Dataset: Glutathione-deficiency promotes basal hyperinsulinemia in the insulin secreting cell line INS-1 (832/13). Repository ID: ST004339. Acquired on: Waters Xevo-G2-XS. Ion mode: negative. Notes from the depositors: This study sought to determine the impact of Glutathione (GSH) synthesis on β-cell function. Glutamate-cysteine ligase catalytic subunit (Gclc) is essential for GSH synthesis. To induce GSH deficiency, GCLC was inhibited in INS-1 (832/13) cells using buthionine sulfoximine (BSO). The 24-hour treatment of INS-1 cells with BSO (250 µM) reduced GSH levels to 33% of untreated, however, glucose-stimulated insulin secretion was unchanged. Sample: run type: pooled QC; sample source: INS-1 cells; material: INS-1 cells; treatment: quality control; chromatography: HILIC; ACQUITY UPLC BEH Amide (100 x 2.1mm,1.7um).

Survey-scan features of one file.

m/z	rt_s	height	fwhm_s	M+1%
156.943	565	6.4e3	64	-
258.918	565	6.4e3	6	-
274.879	566	1.8e4	3	-
280.105	567	6.9e3	13	-
234.917	567	3.6e4	16	-
274.883	567	1.9e4	5	-
248.973	568	9.5e3	4	-
221.028	569	7.4e3	10	24
248.970	570	1.1e4	5	-
197.994	570	8.0e3	65	-
155.946	571	8.8e3	63	-
173.956	572	2.5e4	58	-
256.962	572	2.9e4	17	-
294.883	572	1.5e4	63	-
316.927	572	7.0e3	47	-
258.922	572	6.7e3	15	-
334.937	572	6.1e3	41	-
154.946	572	1.1e5	61	-
196.992	572	6.5e4	64	-
233.923	573	1.6e4	51	-
292.891	573	6.2e4	41	-
370.867	573	1.7e4	35	24
336.898	573	1.2e4	53	-
293.890	573	1.1e4	44	-
352.857	573	8.3e3	43	25
310.901	574	1.3e4	40	20
274.883	574	2.1e4	5	-
286.910	574	1.5e4	19	15
214.913	574	1.1e4	59	-
210.931	574	6.8e3	69	-
274.879	575	2.1e4	12	-
208.933	575	1.6e4	65	-
421.225	582	1.6e4	12	24
325.512	582	3.8e4	8	-
577.126	582	6.2e3	13	35
183.011	582	2.4e4	7	8
313.168	582	6.6e3	13	17
294.182	583	1.3e4	10	-
425.257	583	6.1e4	9	18
297.152	583	1.6e4	17	-
513.309	583	1.4e4	12	-
398.233	583	8.2e3	10	-
326.517	583	7.3e3	5	-
293.180	583	1.0e5	9	-
327.184	583	8.5e4	10	11
307.194	583	9.4e3	10	16
557.336	583	6.5e3	11	29
473.282	583	6.4e3	12	-
469.283	584	2.8e4	11	25
282.251	585	2.4e4	15	-
269.246	587	1.1e4	7	20
248.973	594	6.8e4	46	-
269.246	598	7.9e3	3	-
212.223	599	3.3e4	43	-
212.338	600	7.8e3	16	-
300.953	601	6.2e3	38	-
120.017	604	9.5e3	35	-
77.968	604	9.4e3	28	-
242.104	604	7.3e3	4	-
178.983	605	3.7e4	29	11
95.978	605	2.3e4	33	-
96.976	605	1.8e4	24	-
174.954	605	1.5e4	17	-
78.964	605	7.9e3	4	-
140.998	605	6.3e3	36	-
221.028	605	3.4e4	3	17
173.956	605	1.9e4	19	-
269.246	605	7.1e3	4	-
92.963	607	9.4e3	53	-
292.891	607	8.3e3	14	-
256.962	608	3.7e4	22	-
233.923	608	6.8e3	29	-
256.958	612	2.9e4	2	-
269.249	612	9.6e3	15	20
254.983	616	8.7e3	36	-
269.249	616	9.2e3	3	-
238.094	617	8.0e3	55	-
237.090	621	8.6e4	60	-
269.249	623	7.7e3	2	-
221.031	624	1.7e4	26	-
265.146	624	1.3e4	14	-
325.367	629	9.3e3	66	-
282.254	630	8.2e3	2	-
265.146	639	1.2e4	13	-
256.962	643	1.7e4	6	-
282.254	644	9.8e3	3	-
265.149	644	1.3e4	3	-
269.249	644	6.6e3	8	-
269.246	645	6.9e3	9	-
256.958	647	1.6e4	11	-
265.146	648	1.3e4	10	-
221.028	648	1.2e4	7	-
269.246	648	7.2e3	6	-
282.251	651	1.2e4	33	-
269.249	652	7.3e3	8	-
256.962	655	1.5e4	4	-
221.031	655	9.8e3	11	-
269.246	660	7.6e3	2	-
221.028	665	8.7e3	3	-
269.249	666	7.3e3	4	-
269.246	671	7.1e3	5	22
269.249	672	7.3e3	7	-
248.970	675	2.6e4	4	-
254.905	685	8.2e3	40	-
221.028	686	8.7e3	5	19
269.246	686	7.4e3	13	-
221.031	691	8.5e3	3	-
232.925	695	5.4e4	31	-
269.249	696	6.4e3	3	-
221.031	696	9.0e3	5	-
248.970	699	2.5e4	2	-
221.031	701	8.6e3	4	-
256.958	702	3.3e4	8	-
265.146	702	1.4e4	60	-
232.922	703	6.4e4	8	-
269.249	709	6.8e3	2	-
278.941	712	6.5e3	23	-
278.937	714	6.4e3	4	-
221.031	714	9.4e3	7	-
269.246	714	7.5e3	3	-
